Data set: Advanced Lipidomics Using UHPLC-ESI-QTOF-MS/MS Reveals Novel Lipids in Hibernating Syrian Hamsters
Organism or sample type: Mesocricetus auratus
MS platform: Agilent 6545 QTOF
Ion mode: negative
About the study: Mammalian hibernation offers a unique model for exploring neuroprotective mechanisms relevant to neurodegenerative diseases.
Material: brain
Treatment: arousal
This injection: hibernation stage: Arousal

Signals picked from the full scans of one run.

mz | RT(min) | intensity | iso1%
341.268 | 14.91 | 9.7e2 | -
701.033 | 14.92 | 8.1e2 | -
127.075 | 14.93 | 8.4e2 | -
186.112 | 14.94 | 7.9e2 | -
387.217 | 14.95 | 8.6e2 | -
509.019 | 14.97 | 1.3e3 | -
992.921 | 14.97 | 1.1e3 | 53
948.895 | 14.97 | 1.2e3 | -
949.899 | 15.00 | 8.5e2 | -
788.968 | 15.01 | 7.9e2 | -
731.006 | 15.01 | 7.6e2 | -
312.171 | 15.02 | 3.1e3 | -
605.026 | 15.02 | 1.0e3 | -
224.022 | 15.03 | 9.2e2 | -
313.166 | 15.04 | 1.1e3 | -
389.999 | 15.05 | 1.2e3 | -
567.000 | 15.05 | 7.4e2 | -
567.007 | 15.07 | 8.9e2 | -
277.027 | 15.08 | 2.4e3 | -
523.366 | 15.11 | 9.6e2 | -
540.980 | 15.13 | 8.1e2 | -
482.297 | 15.14 | 9.2e2 | -
185.080 | 15.17 | 1.3e3 | -
528.965 | 15.18 | 1.1e3 | -
983.994 | 15.22 | 1.4e3 | -
900.943 | 15.22 | 1.2e3 | -
483.021 | 15.23 | 3.2e3 | -
419.238 | 15.23 | 1.7e3 | -
171.065 | 15.23 | 1.7e3 | -
513.020 | 15.23 | 7.6e2 | -
567.003 | 15.30 | 8.3e2 | -
962.911 | 15.30 | 8.1e2 | 74
137.024 | 15.31 | 7.8e2 | -
839.024 | 15.32 | 1.1e3 | -
313.236 | 15.32 | 7.9e2 | -
591.021 | 15.37 | 9.6e2 | -
776.962 | 15.39 | 9.8e2 | -
269.211 | 15.41 | 2.0e3 | -
305.055 | 15.41 | 8.0e2 | -
842.963 | 15.43 | 7.5e2 | -
236.077 | 15.46 | 5.6e3 | -
118.969 | 15.47 | 1.8e3 | -
567.004 | 15.47 | 8.5e2 | -
486.972 | 15.49 | 2.2e3 | -
381.232 | 15.49 | 8.0e2 | -
854.981 | 15.51 | 8.3e2 | -
143.021 | 15.52 | 1.1e3 | -
241.179 | 15.52 | 8.6e2 | -
213.185 | 15.53 | 1.3e3 | -
488.969 | 15.53 | 9.9e2 | -
552.029 | 15.53 | 8.2e2 | -
818.949 | 15.53 | 7.4e2 | -
858.948 | 15.56 | 7.2e2 | -
195.025 | 15.57 | 9.9e2 | -
485.001 | 15.58 | 1.8e3 | -
663.002 | 15.58 | 8.6e2 | -
110.975 | 15.60 | 8.4e2 | -
647.027 | 15.61 | 3.0e3 | -
305.055 | 15.61 | 8.1e2 | -
238.073 | 15.63 | 8.0e2 | -
180.015 | 15.64 | 8.4e2 | -
551.024 | 15.65 | 3.9e3 | -
976.926 | 15.65 | 1.2e3 | -
1020.955 | 15.66 | 9.2e2 | 67
242.175 | 15.67 | 1.0e3 | -
746.975 | 15.67 | 8.1e2 | -
790.954 | 15.67 | 7.3e2 | -
446.963 | 15.68 | 1.1e3 | -
359.030 | 15.69 | 3.4e3 | -
773.004 | 15.69 | 1.2e3 | -
788.971 | 15.71 | 7.5e2 | -
359.186 | 15.72 | 9.4e2 | -
241.179 | 15.74 | 7.9e2 | -
382.376 | 15.78 | 7.7e2 | -
145.049 | 15.80 | 7.7e2 | -
528.449 | 15.80 | 7.4e2 | -
778.592 | 15.81 | 1.0e3 | -
775.971 | 15.81 | 8.0e2 | -
475.173 | 15.83 | 8.6e2 | -
482.315 | 15.83 | 8.1e2 | -
551.008 | 15.84 | 3.5e3 | -
288.994 | 15.86 | 7.7e2 | -
652.971 | 15.86 | 7.2e2 | -
868.001 | 15.89 | 1.1e3 | -
253.081 | 15.90 | 1.3e3 | -
138.018 | 15.92 | 9.6e2 | -
381.231 | 15.92 | 7.2e2 | -
102.931 | 15.95 | 2.3e3 | -
731.008 | 15.96 | 7.4e2 | -
551.024 | 15.96 | 3.9e3 | -
567.002 | 15.96 | 9.3e2 | -
565.024 | 15.99 | 3.2e3 | -
305.055 | 15.99 | 7.8e2 | -
137.024 | 15.99 | 7.6e2 | -
591.022 | 15.99 | 7.4e2 | -
482.297 | 16.01 | 9.5e2 | -
225.993 | 16.01 | 8.0e2 | -
446.962 | 16.01 | 1.0e3 | -
298.155 | 16.02 | 1.1e3 | -
331.035 | 16.03 | 8.0e2 | -
942.002 | 16.04 | 7.3e2 | -
199.169 | 16.05 | 1.3e3 | -
157.086 | 16.05 | 8.0e2 | -
605.021 | 16.08 | 1.4e3 | -
610.967 | 16.08 | 1.2e3 | -
183.101 | 16.09 | 2.1e3 | -
982.994 | 16.10 | 5.2e3 | -
489.189 | 16.10 | 1.1e3 | -
482.315 | 16.10 | 9.3e2 | -
788.963 | 16.10 | 7.3e2 | -
101.001 | 16.11 | 1.3e3 | -
872.949 | 16.12 | 8.4e2 | -
858.948 | 16.12 | 8.0e2 | -
116.972 | 16.13 | 4.8e3 | -
421.202 | 16.15 | 1.4e3 | -
665.247 | 16.16 | 7.2e2 | -
143.990 | 16.17 | 5.3e3 | -
509.023 | 16.17 | 9.2e2 | -
446.962 | 16.18 | 9.1e2 | -
567.001 | 16.19 | 9.3e2 | -
693.971 | 16.19 | 9.1e2 | -
482.320 | 16.20 | 9.9e2 | -
715.018 | 16.21 | 1.4e3 | -
842.963 | 16.21 | 7.3e2 | -
401.018 | 16.23 | 7.2e2 | -
495.441 | 16.24 | 7.4e2 | -
364.975 | 16.26 | 7.5e2 | -
773.004 | 16.27 | 1.0e3 | -
101.060 | 16.27 | 9.8e2 | -
337.203 | 16.28 | 1.2e3 | -
402.998 | 16.31 | 1.2e3 | -
205.159 | 16.32 | 8.6e2 | -
605.022 | 16.36 | 1.3e3 | -
446.960 | 16.36 | 1.0e3 | -
426.365 | 16.38 | 8.2e2 | -
818.949 | 16.39 | 7.4e2 | -
364.956 | 16.40 | 7.7e2 | -
482.297 | 16.41 | 8.4e2 | -
591.022 | 16.42 | 8.5e2 | -
788.965 | 16.42 | 8.1e2 | -
127.053 | 16.44 | 7.3e2 | -
446.967 | 16.46 | 8.0e2 | -
965.997 | 16.47 | 9.6e2 | 40
523.032 | 16.48 | 2.5e3 | -
199.096 | 16.48 | 8.5e2 | -
242.965 | 16.48 | 8.2e2 | -
270.251 | 16.49 | 9.5e2 | -
340.202 | 16.51 | 3.5e3 | -
442.036 | 16.51 | 8.0e2 | -
113.022 | 16.51 | 1.6e3 | -
938.989 | 16.51 | 1.2e3 | -
446.961 | 16.55 | 9.3e2 | -
693.277 | 16.56 | 7.7e2 | -
282.951 | 16.56 | 8.5e2 | -
942.001 | 16.56 | 7.2e2 | -
288.994 | 16.58 | 7.8e2 | -
353.202 | 16.59 | 1.1e3 | -
955.970 | 16.59 | 1.1e3 | -
186.113 | 16.59 | 9.5e2 | -
591.022 | 16.59 | 7.4e2 | -
503.205 | 16.61 | 8.8e2 | -
677.996 | 16.61 | 8.5e2 | -
495.040 | 16.61 | 1.1e3 | -
844.950 | 16.65 | 1.4e3 | -
482.297 | 16.65 | 8.2e2 | -
731.006 | 16.65 | 7.4e2 | -
446.962 | 16.71 | 1.0e3 | -
552.031 | 16.71 | 8.9e2 | -
582.369 | 16.71 | 7.5e2 | -
594.022 | 16.71 | 2.4e3 | -
221.153 | 16.73 | 7.3e2 | -
239.127 | 16.75 | 9.5e2 | -
858.949 | 16.75 | 7.6e2 | -
895.009 | 16.79 | 1.4e3 | -
180.015 | 16.81 | 7.7e2 | -
595.994 | 16.83 | 1.1e3 | -
341.198 | 16.92 | 1.2e3 | -
482.319 | 16.93 | 1.0e3 | -
118.040 | 16.95 | 7.8e2 | -
842.964 | 16.95 | 7.5e2 | -
200.947 | 16.96 | 7.6e2 | -
1004.025 | 16.96 | 1.0e3 | -
185.117 | 16.96 | 8.0e2 | -
266.149 | 16.96 | 7.2e2 | -
622.983 | 16.97 | 1.0e3 | -
117.018 | 16.97 | 8.6e2 | -
110.975 | 16.97 | 7.3e2 | -
591.025 | 16.99 | 7.6e2 | -
605.018 | 17.01 | 1.2e3 | -
773.004 | 17.01 | 1.0e3 | -
758.024 | 17.01 | 1.0e3 | -
446.965 | 17.01 | 9.1e2 | -
444.983 | 17.01 | 1.8e3 | -
238.073 | 17.01 | 7.3e2 | -
305.055 | 17.02 | 9.0e2 | -
567.000 | 17.06 | 8.0e2 | -
255.195 | 17.06 | 7.3e2 | -
818.949 | 17.07 | 7.8e2 | -
416.988 | 17.11 | 7.8e2 | -
940.953 | 17.12 | 9.5e2 | -
